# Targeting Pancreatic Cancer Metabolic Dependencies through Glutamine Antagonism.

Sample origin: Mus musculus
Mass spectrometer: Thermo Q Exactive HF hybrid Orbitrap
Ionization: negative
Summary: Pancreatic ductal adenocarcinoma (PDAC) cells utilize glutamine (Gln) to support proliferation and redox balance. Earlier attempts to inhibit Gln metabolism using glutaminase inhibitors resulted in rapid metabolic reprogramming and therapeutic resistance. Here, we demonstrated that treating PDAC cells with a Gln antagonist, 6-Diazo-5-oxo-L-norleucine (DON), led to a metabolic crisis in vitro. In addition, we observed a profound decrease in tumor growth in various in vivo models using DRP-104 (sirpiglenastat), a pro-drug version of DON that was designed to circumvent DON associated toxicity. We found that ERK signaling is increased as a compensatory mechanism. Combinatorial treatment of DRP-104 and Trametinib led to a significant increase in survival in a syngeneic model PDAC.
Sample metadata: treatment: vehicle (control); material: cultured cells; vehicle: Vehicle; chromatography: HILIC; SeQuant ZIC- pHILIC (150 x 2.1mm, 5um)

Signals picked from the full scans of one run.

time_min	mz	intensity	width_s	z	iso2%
14.92	139.0059	1.1e5	11	-	-
14.92	96.9508	8.4e4	4	-	-
14.92	179.0553	3.0e4	23	-	-
14.94	243.0614	3.8e4	10	-	-
14.94	121.9631	3.0e4	8	-	-
14.94	209.0294	2.8e4	13	-	-
14.96	96.9855	8.8e4	32	-	-
14.96	121.9398	3.2e4	5	-	-
14.96	121.9182	2.9e4	5	-	-
14.96	78.0307	2.9e4	9	-	-
14.96	78.0529	2.7e4	6	-	-
14.98	588.0736	4.5e4	15	1	-
15.05	78.9704	1.3e5	9	-	-
15.05	106.0397	1.3e5	5	-	-
15.07	138.9786	2.9e4	11	-	-
15.09	322.9288	1.7e5	14	-	-
15.09	352.9667	8.3e4	14	-	-
15.09	158.9428	3.9e4	14	-	-
15.09	264.9508	3.4e4	9	-	-
15.11	96.9507	8.4e4	14	-	-
15.11	121.9430	4.0e4	5	-	-
15.11	154.9468	2.9e4	22	-	-
15.11	78.0540	2.7e4	14	-	-
15.13	246.9405	1.0e5	10	-	-
15.13	287.9522	3.0e4	17	-	-
15.16	167.0128	9.5e4	11	-	-
15.16	167.9774	6.6e4	13	-	-
15.16	324.9177	5.8e4	14	-	-
15.16	394.9228	3.5e4	11	-	-
15.18	288.9486	1.6e5	14	-	-
15.18	96.9513	8.2e4	11	-	-
15.18	96.9756	6.8e4	9	-	-
15.18	376.9123	5.3e4	13	-	-
15.18	306.9073	5.1e4	17	-	-
15.18	210.9714	5.0e4	13	-	-
15.18	78.0439	2.7e4	10	-	-
15.18	288.8966	2.6e4	13	-	-
15.20	78.9450	1.8e5	14	-	-
15.20	96.9760	1.2e5	9	-	-
15.20	94.9625	7.5e4	22	-	-
15.20	228.9203	6.2e4	17	-	-
15.20	134.8640	5.3e4	7	-	-
15.20	91.0050	4.5e4	10	-	-
15.20	88.9715	4.2e4	10	-	-
15.20	96.9857	4.2e4	16	-	-
15.20	440.9824	2.9e4	7	-	-
15.22	294.9826	2.8e4	9	-	-
15.24	167.0141	4.9e4	16	-	-
15.24	165.0188	3.5e4	7	-	-
15.24	348.9016	3.3e4	8	-	-
15.24	89.0023	2.7e4	10	-	-
15.27	194.9354	1.7e5	5	-	-
15.27	94.9965	6.4e4	20	-	-
15.27	96.9500	5.8e4	11	-	-
15.27	79.9560	5.6e4	7	-	-
15.27	404.0423	4.7e4	9	-	-
15.27	324.9084	4.6e4	7	-	-
15.27	91.0054	4.5e4	4	-	-
15.27	336.8767	4.5e4	11	-	-
15.27	238.8997	3.9e4	9	-	-
15.27	270.9244	3.4e4	7	-	-
15.27	306.8972	3.3e4	10	-	-
15.29	254.9028	1.6e5	25	-	-
15.29	236.8920	7.3e4	27	-	-
15.29	535.0828	3.7e4	35	-	-
15.29	487.7689	3.1e4	24	-	-
15.29	314.8693	3.0e4	28	-	-
15.31	121.9441	8.3e4	10	-	-
15.31	175.9358	5.4e4	15	-	-
15.31	174.8939	4.4e4	11	-	-
15.31	78.0676	2.7e4	13	-	-
15.33	121.9223	6.3e4	7	-	-
15.33	97.1851	6.1e4	11	-	-
15.33	78.0561	6.1e4	10	-	-
15.33	91.0365	5.3e4	29	-	-
15.33	78.0451	4.3e4	7	-	-
15.33	196.8712	2.9e4	17	-	-
15.35	78.0434	6.3e4	5	-	-
15.35	78.0314	4.2e4	5	-	-
15.38	98.9723	1.0e5	18	-	-
15.38	121.9419	1.0e5	14	-	-
15.38	121.9203	9.3e4	16	-	-
15.38	78.0551	6.3e4	8	-	-
15.38	487.7746	5.7e4	11	-	-
15.38	121.9235	5.4e4	9	-	-
15.38	216.9663	5.2e4	17	-	-
15.38	121.9676	4.9e4	11	-	-
15.38	78.0341	4.4e4	8	-	-
15.38	352.8315	4.3e4	14	-	-
15.38	196.9724	4.1e4	16	-	-
15.38	78.0211	3.3e4	13	-	-
15.38	374.8517	3.0e4	16	-	-
15.38	121.8999	2.8e4	7	-	-
15.40	121.9448	1.0e5	5	-	-
15.40	78.0557	8.2e4	5	-	-
15.40	78.0441	8.0e4	5	-	-
15.40	78.0320	7.7e4	17	-	-
15.40	121.9659	7.5e4	13	-	-
15.40	166.9739	5.1e4	24	-	-
15.40	338.8530	4.9e4	16	-	-
